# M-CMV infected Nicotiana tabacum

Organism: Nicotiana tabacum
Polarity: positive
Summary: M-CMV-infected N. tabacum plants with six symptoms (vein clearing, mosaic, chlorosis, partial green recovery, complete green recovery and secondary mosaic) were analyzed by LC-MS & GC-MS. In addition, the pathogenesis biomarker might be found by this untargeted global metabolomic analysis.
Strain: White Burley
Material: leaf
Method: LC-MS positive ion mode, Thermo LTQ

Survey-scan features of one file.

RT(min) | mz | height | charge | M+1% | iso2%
1.43 | 233.1 | 1.5e4 | - | - | -
1.43 | 499.9 | 2.0e4 | 1 | 16 | -
1.43 | 224.1 | 1.9e4 | - | - | -
1.43 | 242.2 | 1.6e4 | - | - | -
1.44 | 204.2 | 5.1e4 | - | - | -
1.44 | 221.1 | 3.5e4 | - | - | -
1.44 | 226.1 | 2.7e4 | - | - | -
1.44 | 160.2 | 2.3e4 | - | - | -
1.44 | 85.0 | 2.0e4 | - | - | -
1.44 | 146.1 | 1.5e4 | - | - | -
1.45 | 105.9 | 4.1e4 | - | - | -
1.45 | 391.2 | 4.0e4 | 1 | 38 | -
1.45 | 497.4 | 3.0e4 | 1 | 39 | -
1.45 | 286.2 | 2.7e4 | - | - | -
1.46 | 188.1 | 7.1e4 | 1 | 21 | -
1.46 | 291.2 | 2.9e4 | - | - | -
1.46 | 236.0 | 5.0e4 | - | - | -
1.46 | 296.9 | 2.0e4 | - | - | -
1.46 | 478.5 | 1.5e4 | - | - | -
1.46 | 338.1 | 1.3e4 | - | - | -
1.47 | 118.1 | 4.3e4 | - | - | -
1.47 | 177.1 | 3.2e4 | - | - | -
1.47 | 307.0 | 4.3e4 | 1 | 17 | -
1.47 | 260.2 | 2.5e4 | - | - | -
1.47 | 213.0 | 1.5e4 | - | - | -
1.47 | 389.4 | 1.5e4 | - | - | -
1.49 | 410.0 | 2.7e4 | 1 | 30 | -
1.49 | 259.2 | 2.5e4 | - | - | -
1.49 | 382.1 | 2.0e4 | 1 | 26 | 28
1.49 | 154.1 | 1.8e4 | - | - | -
1.49 | 262.2 | 1.8e4 | - | - | -
1.49 | 305.1 | 1.7e4 | - | - | -
1.50 | 268.1 | 6.5e4 | - | - | -
1.50 | 284.2 | 2.8e4 | - | - | -
1.50 | 105.2 | 2.6e4 | - | - | -
1.50 | 212.1 | 2.0e4 | - | - | -
1.50 | 435.4 | 2.0e4 | - | - | -
1.50 | 237.1 | 1.8e4 | - | - | -
1.50 | 199.0 | 3.2e4 | - | - | -
1.50 | 314.2 | 1.8e4 | - | - | -
1.50 | 217.0 | 1.6e4 | - | - | -
1.50 | 328.1 | 1.3e4 | - | - | -
1.52 | 346.2 | 2.4e4 | 1 | 34 | -
1.53 | 348.2 | 2.5e4 | - | - | -
1.53 | 367.2 | 1.8e4 | - | - | -
1.53 | 219.1 | 1.7e4 | - | - | -
1.53 | 166.2 | 6.9e4 | - | - | -
1.53 | 590.1 | 6.5e4 | - | - | -
1.53 | 157.1 | 5.4e4 | - | - | -
1.53 | 315.1 | 2.6e4 | - | - | -
1.53 | 297.0 | 2.3e4 | - | - | -
1.53 | 207.2 | 2.1e4 | - | - | -
1.53 | 479.2 | 2.1e4 | 1 | 21 | -
1.53 | 337.3 | 2.1e4 | - | - | -
1.53 | 445.0 | 2.0e4 | - | - | -
1.53 | 461.8 | 1.9e4 | - | - | -
1.53 | 434.0 | 1.6e4 | - | - | -
1.53 | 361.2 | 1.4e4 | - | - | -
1.54 | 166.9 | 4.7e4 | - | - | -
1.54 | 89.1 | 2.5e4 | - | - | -
1.54 | 586.5 | 2.0e4 | 1 | 53 | -
1.54 | 475.5 | 1.9e4 | 1 | 27 | -
1.54 | 218.1 | 1.7e4 | - | - | -
1.54 | 368.2 | 1.4e4 | - | - | -
1.55 | 573.2 | 2.1e4 | - | - | -
1.55 | 410.0 | 2.0e4 | - | - | -
1.55 | 154.1 | 1.8e4 | - | - | -
1.55 | 262.2 | 1.7e4 | - | - | -
1.56 | 680.2 | 3.3e4 | 1 | 30 | -
1.56 | 229.1 | 3.0e4 | - | - | -
1.56 | 552.3 | 2.7e4 | 1 | 24 | -
1.56 | 236.0 | 2.4e4 | - | - | -
1.56 | 288.1 | 2.3e4 | - | - | -
1.56 | 224.1 | 2.0e4 | - | - | -
1.56 | 314.3 | 1.6e4 | - | - | -
1.57 | 180.1 | 6.4e4 | - | - | -
1.57 | 302.1 | 1.8e4 | - | - | -
1.58 | 252.0 | 2.7e4 | - | - | -
1.58 | 194.3 | 2.7e4 | - | - | -
1.58 | 292.4 | 1.9e4 | - | - | -
1.58 | 105.9 | 5.1e4 | - | - | -
1.58 | 375.3 | 3.8e4 | 1 | 14 | -
1.58 | 446.1 | 3.5e4 | 1 | 27 | -
1.58 | 300.2 | 1.5e4 | - | - | -
1.58 | 228.1 | 1.4e4 | - | - | -
1.59 | 259.2 | 1.5e4 | - | - | -
1.60 | 294.1 | 3.6e4 | - | - | -
1.60 | 152.1 | 3.1e4 | - | - | -
1.60 | 127.1 | 1.8e4 | - | - | -
1.60 | 319.2 | 1.8e4 | - | - | -
1.60 | 317.2 | 1.4e4 | - | - | -
1.60 | 257.3 | 1.4e4 | - | - | -
1.61 | 146.1 | 1.6e4 | - | - | -
1.62 | 122.1 | 4.6e4 | - | - | -
1.62 | 189.1 | 3.8e4 | - | - | -
1.62 | 328.1 | 2.1e4 | - | - | -
1.62 | 237.1 | 1.5e4 | - | - | -
1.62 | 436.5 | 1.4e4 | - | - | -
1.63 | 240.2 | 3.7e4 | - | - | -
1.63 | 216.1 | 1.7e4 | - | - | -
